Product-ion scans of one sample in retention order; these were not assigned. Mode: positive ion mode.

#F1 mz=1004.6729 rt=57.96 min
219.078:32 325.180:10 384.143:19 494.312:17 550.278:28 568.380:14 602.384:10 674.415:12 730.508:10 752.383:11 786.520:46 808.556:8 834.630:18 836.485:10 864.700:9 892.646:11 948.621:100 986.714:20

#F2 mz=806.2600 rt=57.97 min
163.061:3 184.073:16 237.079:100 238.080:26 239.076:28 311.098:7

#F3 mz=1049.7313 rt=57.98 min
494.309:4 549.396:4 550.325:78 767.879:23 768.511:28 836.507:4 892.737:3 948.536:7 986.692:35 1004.636:100 1031.330:4 1031.940:3

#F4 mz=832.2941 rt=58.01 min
146.982:47 149.045:3 184.073:44 221.085:4 237.079:8 281.053:4 285.009:3 299.062:6 341.305:7 355.070:14 489.238:3 627.536:15 648.571:6 649.516:100 773.506:12

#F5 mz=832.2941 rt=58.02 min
355.012:7 647.562:4 649.570:18 755.228:7 772.675:10 773.541:100 814.606:3

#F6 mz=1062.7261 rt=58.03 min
361.015:26 551.648:26 576.745:44 697.044:41 714.680:24 756.511:64 813.014:36 832.653:48 840.762:29 921.954:40 963.837:38 969.092:37 1002.895:56 1015.797:39 1018.463:47 1027.411:45 1044.433:100 1045.242:73

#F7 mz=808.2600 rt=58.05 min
95.086:3 146.982:100 184.073:86 185.077:4 237.079:71 238.080:30 239.076:47 240.078:9 241.073:4 313.095:3 465.239:5 603.535:41 625.517:82 749.509:16

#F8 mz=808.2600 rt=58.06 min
184.087:3 237.056:6 238.068:5 239.039:5 625.584:19 749.551:100 758.445:8 759.243:73

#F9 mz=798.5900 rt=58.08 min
184.005:7 655.683:9 656.730:19 657.599:100 658.430:4 738.533:3 739.492:4 755.532:18 798.593:8

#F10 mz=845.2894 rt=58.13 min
184.024:34 580.256:12 659.696:13 660.747:63 703.685:34 704.627:39 782.766:16 784.136:10 784.906:24 785.624:100 786.627:40 787.541:15 789.492:24 801.635:41 802.718:37 809.624:9 826.693:37 827.724:57

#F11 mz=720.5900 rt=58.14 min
183.997:100 184.975:24 185.974:11 479.389:4 480.390:5 579.552:48

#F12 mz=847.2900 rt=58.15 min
184.062:27 478.292:6 591.337:6 639.390:5 662.745:20 663.569:7 705.607:20 706.648:100 783.831:7 784.771:10 786.723:13 787.574:73 788.605:20 789.674:6 801.837:5 803.747:5 828.787:16 829.791:18

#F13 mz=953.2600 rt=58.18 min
250.124:26 356.106:34 430.210:34 503.109:39 638.260:36 745.767:32 757.669:30 807.692:35 834.756:100 837.148:45 853.010:59 879.746:43 893.424:60 916.909:31 918.238:27 934.897:39 935.564:34 936.185:35

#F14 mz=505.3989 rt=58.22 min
221.016:12 223.143:14 280.999:65 281.999:43 283.026:76 284.084:10 342.975:21 400.859:11 417.124:58 418.166:12 445.363:16 447.383:18 459.473:8 460.283:50 487.352:100 488.329:22 489.073:28 490.186:8

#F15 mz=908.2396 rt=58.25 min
149.045:11 223.064:14 225.043:9 266.999:6 281.051:22 285.010:41 299.062:32 341.018:26 355.070:100 359.029:41 371.099:4 415.038:3 429.089:11

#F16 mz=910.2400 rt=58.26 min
149.045:23 223.064:21 225.042:14 281.051:36 285.010:52 286.010:13 287.006:19 299.061:40 300.061:15 301.057:12 341.018:27 343.018:13 355.070:100 356.070:44 357.068:50 359.029:34 360.028:13 361.027:18

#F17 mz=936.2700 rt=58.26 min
251.001:14 267.033:37 281.099:58 298.958:12 325.044:13 341.059:71 355.051:72 371.091:71 429.234:44 445.214:100 503.296:25 519.575:11 834.882:12 844.760:25 851.713:13 877.796:25 917.770:20 918.443:27

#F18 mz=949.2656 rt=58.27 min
226.854:20 258.261:28 285.070:52 339.306:36 341.144:34 384.166:54 560.441:67 563.600:68 608.552:61 613.621:64 638.128:59 713.535:44 726.277:82 742.174:26 808.707:53 861.028:37 889.679:100

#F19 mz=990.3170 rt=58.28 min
309.376:23 506.161:23 708.428:23 784.646:22 808.732:76 830.642:39 845.911:21 873.573:43 901.808:29 913.792:30 918.561:23 926.967:43 928.012:23 930.712:52 931.648:22 932.634:47 971.728:58 972.771:100

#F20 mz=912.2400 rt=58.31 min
281.049:29 283.028:34 343.059:43 355.013:32 356.096:40 357.011:53 371.073:49 372.041:50 373.080:82 374.071:40 431.144:52 445.084:34 446.103:35 447.128:100 448.111:43 449.158:37 521.165:35 523.180:28

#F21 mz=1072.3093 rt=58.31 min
281.084:11 341.119:7 342.038:7 355.023:38 356.154:16 371.135:12 372.053:6 416.072:5 429.130:18 430.039:12 446.281:6 503.133:13 504.206:12 578.129:12 800.236:6 1013.273:6 1038.154:100 1056.226:5

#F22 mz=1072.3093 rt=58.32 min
266.985:7 281.036:22 325.034:5 341.069:11 355.015:67 371.105:15 429.017:42 445.096:8 503.084:20 519.133:4 577.150:4 799.079:5 1013.107:6 1021.281:8 1035.903:8 1037.250:100 1054.091:7 1054.819:5

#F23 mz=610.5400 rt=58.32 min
149.045:21 167.056:5 221.085:33 239.095:14 267.000:6 281.052:19 283.264:10 285.010:43 299.062:23 344.977:7 355.070:100 400.985:14 415.037:8 418.996:8

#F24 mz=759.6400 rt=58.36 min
184.011:100 221.100:4 281.055:12 282.117:6 371.173:4 429.127:7 430.063:5 503.138:6 504.253:9 505.163:8 635.628:3 700.918:3 741.837:12

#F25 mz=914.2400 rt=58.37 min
283.038:72 343.004:46 357.071:74 358.023:51 359.039:50 371.073:40 372.109:47 373.111:100 374.154:76 375.062:57 431.061:53 432.149:44 433.113:49 447.106:100 448.106:80 449.213:91 450.141:48 523.204:38

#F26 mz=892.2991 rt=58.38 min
281.081:28 341.011:34 355.090:100 371.126:48 429.195:78 445.211:67 503.194:54 519.208:30 577.115:57 593.240:21 756.738:28 809.774:15 810.754:14 815.100:70 832.591:22 834.687:35 873.718:21 874.732:17

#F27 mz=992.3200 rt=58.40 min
401.025:45 491.375:76 623.646:54 625.407:86 653.055:42 711.409:59 746.691:50 782.991:76 810.838:68 816.811:67 861.052:49 907.811:41 916.575:55 923.247:48 932.992:90 934.772:100 973.982:81 974.869:99

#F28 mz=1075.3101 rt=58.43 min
267.078:12 355.018:28 356.128:23 357.282:14 358.092:12 372.211:10 429.140:12 431.206:23 445.236:22 447.159:11 503.030:10 505.224:11 685.443:11 801.109:10 1002.845:10 1039.625:25 1040.354:100 1057.647:49

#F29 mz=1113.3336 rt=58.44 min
282.183:28 355.137:33 429.168:29 511.530:26 563.059:31 641.676:43 727.803:25 749.599:26 794.565:32 833.346:48 843.075:28 869.770:30 875.304:29 1040.071:36 1054.117:100 1070.707:34 1079.025:34 1095.989:30

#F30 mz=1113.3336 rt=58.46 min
355.027:28 503.015:29 638.418:25 665.332:18 702.080:25 725.066:19 756.723:52 772.251:21 844.927:18 846.193:32 1051.189:40 1052.977:48 1053.810:44 1054.941:31 1078.067:31 1081.764:19 1095.051:100 1096.001:49

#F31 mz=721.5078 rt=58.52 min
146.982:4 184.074:100 185.077:27 186.078:12 598.554:23

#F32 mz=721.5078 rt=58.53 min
184.000:50 185.003:17 185.938:8 581.543:4 598.575:100 663.570:5 677.568:6 704.467:6 705.588:5

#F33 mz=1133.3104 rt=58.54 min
341.021:22 355.067:54 356.120:35 357.018:33 429.070:49 430.097:30 563.087:21 564.146:22 565.164:37 637.150:23 638.181:31 639.118:44 653.101:20 729.249:39 803.204:19 1097.314:25 1098.464:19 1099.316:100

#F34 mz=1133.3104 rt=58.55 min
281.062:33 341.079:26 355.035:75 356.054:44 429.064:51 430.174:42 489.112:28 490.103:25 563.124:24 564.122:40 637.149:72 638.184:100 654.298:28 727.151:29 728.209:36 802.231:23 1097.657:39 1098.283:79

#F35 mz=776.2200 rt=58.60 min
184.018:24 207.012:9 237.053:100 238.054:37 239.055:37 311.101:13 355.054:13 357.101:12 371.109:14 372.103:9 373.099:15 385.252:30 392.310:84 651.669:8 652.617:8 732.591:43 733.567:47 758.637:16

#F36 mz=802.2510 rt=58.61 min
120.966:12 164.008:16 184.073:100 185.077:9 237.080:3 385.273:4 639.570:5 660.541:8 661.552:8 758.518:7 759.527:9

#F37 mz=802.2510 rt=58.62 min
183.955:30 184.915:5 414.301:3 415.211:4 418.376:11 660.600:14 661.581:16 677.675:8 678.572:14 679.614:11 741.643:4 742.719:8 743.651:6 757.537:8 758.571:100 759.570:75 783.735:10 784.632:15

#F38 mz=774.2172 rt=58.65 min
184.049:13 207.033:7 237.059:100 267.076:3 311.081:15 355.073:18 371.081:24 385.114:7 429.127:7 459.150:6 503.098:4 632.640:7 633.685:6 731.537:23

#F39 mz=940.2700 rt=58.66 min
281.137:30 283.105:46 343.126:38 345.235:25 355.179:35 357.234:29 372.411:26 373.176:100 430.234:44 445.230:30 446.118:25 447.108:29 759.416:32 783.836:26 880.696:33 881.701:25 921.828:26 922.780:31

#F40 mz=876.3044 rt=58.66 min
93.089:6 116.890:7 146.982:9 184.073:100 185.077:8 300.015:12 424.183:6 490.917:6 501.467:7 504.341:8 506.714:7 578.328:9 595.838:6 694.562:6 706.782:6 727.887:7 790.555:6 791.536:13

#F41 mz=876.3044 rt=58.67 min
266.936:28 340.982:27 355.000:70 371.022:100 429.106:57 445.083:93 503.044:30 519.111:44 740.715:51 756.504:46 789.607:27 790.597:68 791.594:82 815.687:79 816.565:86 817.648:77 857.686:45 858.601:98

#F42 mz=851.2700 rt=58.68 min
267.969:26 355.124:69 356.105:51 357.110:59 358.150:29 371.163:94 372.158:78 373.077:100 374.123:49 430.156:44 431.054:51 445.186:52 446.147:65 447.100:71 448.143:71 521.329:32 791.595:38 792.668:67

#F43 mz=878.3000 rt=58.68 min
355.122:57 371.060:39 429.174:31 430.152:29 445.205:64 446.883:51 478.480:42 577.511:52 580.498:35 791.616:65 796.689:72 815.953:36 817.647:42 818.585:59 819.891:32 832.773:31 859.714:47 860.734:100

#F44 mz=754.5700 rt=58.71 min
362.281:5 363.325:25 364.247:100 365.272:12 388.272:6 390.280:21 391.337:44 392.283:83 393.289:19 394.295:11 613.585:88 614.307:4 695.493:14 736.562:34

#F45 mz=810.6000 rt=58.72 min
184.010:100 625.530:8 626.560:8 627.558:4 669.710:7 749.605:7 750.584:65 751.564:33 752.589:5

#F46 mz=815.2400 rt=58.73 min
183.996:100 184.987:24 185.981:12 629.657:20 630.665:18 673.650:8 674.594:4 755.566:6 756.583:16 757.638:5 771.546:13 772.573:8 796.978:9 797.863:8

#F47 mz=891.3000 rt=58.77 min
705.638:19 706.735:18 755.757:19 781.691:23 803.704:31 804.632:23 806.511:30 809.717:100 827.972:14 828.911:16 830.400:18 831.571:57 832.551:19 833.676:74 835.550:25 872.869:27 873.633:48 874.397:21

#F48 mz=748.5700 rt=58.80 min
184.012:69 185.006:8 364.253:20 385.295:8 605.590:10 606.660:13 607.605:100 624.631:18 705.563:4 730.628:5

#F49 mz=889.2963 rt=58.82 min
184.043:23 681.540:15 703.648:28 704.766:25 742.556:27 769.708:18 801.522:41 802.624:40 807.765:99 828.750:65 829.738:100 830.578:26 831.512:15 844.725:18 856.310:23 870.788:47 871.626:63 872.299:92

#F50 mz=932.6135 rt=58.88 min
287.045:17 573.598:12 627.639:35 630.292:14 756.646:17 762.538:19 768.780:13 770.559:21 791.969:18 796.467:12 832.724:22 845.512:18 869.725:29 872.640:42 873.605:18 874.536:15 887.977:12 914.638:100

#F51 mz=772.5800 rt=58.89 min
184.074:100 185.077:5 631.566:55 729.482:3

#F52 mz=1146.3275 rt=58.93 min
281.071:10 341.060:10 342.038:4 355.054:32 356.126:16 371.060:8 372.120:6 429.078:40 430.073:24 445.137:9 503.078:8 504.186:8 578.164:4 1095.413:5 1096.213:5 1110.354:5 1111.699:32 1112.310:100

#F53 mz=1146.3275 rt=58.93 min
266.917:4 280.976:13 324.967:4 340.966:12 355.017:35 371.058:8 429.098:51 445.089:10 503.064:19 577.105:6 1095.224:6 1110.116:8 1111.223:100

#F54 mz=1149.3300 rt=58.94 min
281.126:7 341.090:9 342.021:7 355.149:23 356.073:21 357.135:16 371.168:4 373.163:4 429.122:21 430.076:16 431.109:18 432.174:7 503.198:7 504.192:11 505.162:6 1098.329:10 1113.493:31 1114.401:100

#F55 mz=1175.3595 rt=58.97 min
266.971:22 281.046:25 282.129:14 341.075:40 342.002:13 342.945:14 355.041:84 356.088:40 357.014:31 371.096:33 429.042:100 430.046:59 431.068:48 446.254:12 503.113:24 504.187:25 505.121:14 1113.256:83

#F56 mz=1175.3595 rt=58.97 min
267.012:14 281.077:38 281.996:15 324.945:15 341.053:43 341.961:14 355.075:100 356.138:37 371.056:21 429.023:81 430.114:46 445.146:8 446.117:12 503.040:34 504.164:18 1096.248:8 1111.790:8 1112.445:34

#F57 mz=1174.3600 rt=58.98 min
251.004:3 266.959:8 281.011:30 325.013:8 340.989:25 355.056:79 356.025:3 369.138:3 371.166:18 415.019:3 429.074:100 445.169:18 503.080:31 519.145:4 577.091:7 651.189:5 1110.736:13 1111.434:17

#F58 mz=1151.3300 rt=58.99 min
281.007:5 282.995:5 341.035:5 343.038:6 355.046:10 356.131:9 357.051:13 429.096:8 430.099:10 431.114:18 432.073:12 433.127:6 505.107:6 506.226:5 1100.286:5 1114.488:7 1115.612:27 1116.311:100

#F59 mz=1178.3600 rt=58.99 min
267.060:26 281.158:54 283.004:45 343.026:29 355.094:64 356.141:72 357.036:51 358.208:24 429.064:96 430.150:46 431.067:81 432.055:29 433.210:25 447.219:31 504.175:28 505.153:25 1114.599:38 1115.269:100

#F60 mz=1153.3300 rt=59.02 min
1152.482:100 1153.342:98

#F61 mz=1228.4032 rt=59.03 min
434.152:23 447.344:63 480.340:16 557.495:48 772.715:39 781.379:58 820.579:39 859.695:42 1008.555:50 1125.583:40 1166.731:55 1169.258:100 1171.146:16 1211.514:23 1212.227:45

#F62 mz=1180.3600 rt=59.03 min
280.907:28 342.985:32 355.162:45 356.042:68 357.148:84 358.935:29 359.923:28 375.153:25 429.178:57 430.200:38 431.201:81 432.092:63 433.126:70 434.191:33 449.123:22 505.206:43 506.101:29 1117.312:100

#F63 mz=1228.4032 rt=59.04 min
426.262:47 485.512:56 593.262:66 598.171:40 625.465:79 715.698:56 794.331:51 807.949:70 887.798:39 894.917:50 911.212:53 1161.334:39 1167.630:54 1171.221:67 1182.302:81 1184.051:66 1210.274:53 1211.004:100

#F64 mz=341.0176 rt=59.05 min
324.988:38 341.019:100

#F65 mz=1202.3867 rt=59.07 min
429.185:39 493.096:33 626.176:49 756.566:29 774.830:30 782.790:49 808.605:42 874.115:33 936.191:30 948.451:41 963.110:30 1054.293:45 1083.249:50 1093.910:30 1122.265:30 1142.656:83 1159.483:57 1185.089:100

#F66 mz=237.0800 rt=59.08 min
116.968:100 134.979:10 195.036:91 237.081:11

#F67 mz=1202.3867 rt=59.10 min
511.279:18 740.614:21 782.486:17 827.799:19 834.787:26 962.417:20 1117.562:18 1130.244:16 1142.318:70 1143.415:53 1144.277:22 1155.234:23 1156.418:37 1158.229:35 1168.258:29 1184.046:100 1185.225:68 1193.949:16

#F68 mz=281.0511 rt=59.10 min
254.963:1 265.020:13 266.999:3 281.052:100

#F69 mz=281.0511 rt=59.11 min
123.069:5 153.074:3 169.143:3 186.149:4 193.143:6 207.091:6 221.189:32 223.214:7 235.166:12 237.261:3 239.153:6 245.246:14 253.070:7 263.172:100 264.104:5 265.035:6

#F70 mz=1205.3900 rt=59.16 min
281.066:8 355.050:22 356.152:14 622.310:32 637.072:6 680.638:15 781.816:24 858.723:26 945.875:25 952.549:9 975.030:9 981.082:9 1025.063:26 1044.156:17 1175.073:21 1187.271:100

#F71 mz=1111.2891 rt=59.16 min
767.722:33 771.092:37 782.729:48 834.757:32 859.483:50 868.639:32 966.154:34 970.733:33 980.911:32 988.982:31 1008.570:38 1030.956:51 1036.488:31 1037.922:100 1052.714:40 1094.064:86 1094.942:39 1111.305:44

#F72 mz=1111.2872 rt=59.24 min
341.085:24 404.066:24 528.440:20 742.732:20 750.624:27 781.809:42 822.854:19 823.671:24 887.689:19 975.643:20 1009.898:28 1028.583:28 1049.047:19 1051.092:59 1051.923:57 1065.541:20 1093.062:100 1094.077:37

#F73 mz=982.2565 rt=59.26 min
249.035:6 251.040:10 266.976:23 281.016:69 297.161:17 298.935:9 324.928:7 341.041:51 355.055:100 371.111:78 429.107:59 431.267:8 445.179:87 503.284:30 519.199:26 521.036:8 922.124:7 965.068:8

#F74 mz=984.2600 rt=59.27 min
267.009:54 281.093:72 281.981:35 341.082:72 342.994:43 355.054:90 356.183:71 357.121:51 371.049:100 372.102:62 373.118:59 429.176:59 430.123:39 431.116:38 445.035:55 446.143:60 447.150:72 505.248:30

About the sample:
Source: Mus musculus
Instrument: LTQ Orbitrap Velos
Treatment: mock infection (PBS)
Method: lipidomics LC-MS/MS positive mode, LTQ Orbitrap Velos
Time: 2 days
Material: lung
Data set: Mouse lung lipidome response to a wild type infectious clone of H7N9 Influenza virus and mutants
